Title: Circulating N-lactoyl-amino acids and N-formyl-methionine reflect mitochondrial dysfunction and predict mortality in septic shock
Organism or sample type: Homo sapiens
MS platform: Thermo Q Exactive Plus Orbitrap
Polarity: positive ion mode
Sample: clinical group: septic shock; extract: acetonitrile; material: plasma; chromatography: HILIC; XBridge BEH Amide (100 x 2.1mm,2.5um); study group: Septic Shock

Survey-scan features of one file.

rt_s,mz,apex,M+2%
233,309.133,3.9e5,-
233,143.107,3.6e5,-
233,173.103,3.4e5,-
233,189.087,2.8e5,-
233,222.076,2.6e5,-
233,258.054,2.3e5,-
233,170.081,2.2e5,-
233,192.113,2.0e5,-
233,518.177,1.9e5,-
233,545.362,1.9e5,-
233,549.267,1.6e5,-
233,261.073,1.6e5,-
233,173.092,1.5e5,-
233,125.096,1.2e5,-
233,307.044,9.3e4,-
233,288.119,9.0e4,-
233,577.174,7.7e4,-
233,155.045,7.5e4,-
233,428.194,7.4e4,-
233,142.061,7.2e4,-
233,291.120,6.8e4,-
234,430.316,6.4e5,-
234,339.146,4.5e5,-
234,291.069,2.5e5,-
234,529.294,2.4e5,-
234,396.152,1.4e5,-
234,168.066,1.3e5,-
234,482.229,9.9e4,-
234,630.383,7.6e4,-
236,325.151,4.6e5,-
236,162.076,3.4e5,-
236,186.113,2.6e5,-
236,211.069,1.4e5,-
236,220.129,1.2e5,-
236,237.087,9.5e4,-
237,362.081,2.6e5,-
237,263.103,2.3e5,-
237,219.084,1.8e5,-
237,376.269,1.7e5,-
237,511.284,1.5e5,-
237,285.085,1.4e5,-
237,313.101,1.2e5,-
237,326.196,1.2e5,-
237,543.346,1.1e5,-
237,278.125,6.6e4,-
238,191.107,4.1e5,-
238,425.142,2.8e5,-
238,173.096,2.6e5,-
238,501.263,2.3e5,-
238,199.094,1.9e5,-
238,568.348,1.9e5,-
238,158.027,1.9e5,-
238,183.069,1.8e5,-
238,449.178,1.1e5,-
238,385.149,1.0e5,-
238,87.044,1.0e5,-
238,297.088,8.5e4,-
238,238.071,8.5e4,-
238,198.076,7.5e4,-
238,162.113,7.1e4,-
238,190.076,7.0e4,-
240,160.133,2.0e5,-
240,505.294,1.7e5,-
240,409.116,1.4e5,-
240,205.051,1.4e5,-
240,195.088,1.0e5,-
240,244.079,1.0e5,-
240,474.321,8.7e4,-
241,104.992,2.5e5,-
241,542.290,2.3e5,-
241,251.128,1.6e5,-
241,73.076,1.6e5,-
241,222.097,1.1e5,-
241,209.117,1.0e5,-
241,639.190,9.6e4,-
241,393.121,8.3e4,-
241,403.085,7.1e4,-
241,374.254,7.1e4,-
241,509.063,6.9e4,-
241,346.018,6.5e4,-
242,547.312,9.4e5,-
242,492.144,7.0e5,-
242,244.154,6.0e5,-
242,176.038,5.3e5,-
242,428.301,5.1e5,-
242,569.294,1.4e5,-
242,409.148,1.3e5,-
242,184.073,1.1e5,-
242,346.222,9.9e4,-
242,306.986,8.9e4,-
243,86.096,4.9e5,-
243,517.331,4.2e5,-
243,462.197,3.2e5,-
243,157.076,2.8e5,-
243,176.128,2.5e5,-
243,273.065,1.7e5,-
243,667.238,1.5e5,-
243,265.035,1.3e5,-
243,142.065,1.1e5,-
243,221.092,7.9e4,-
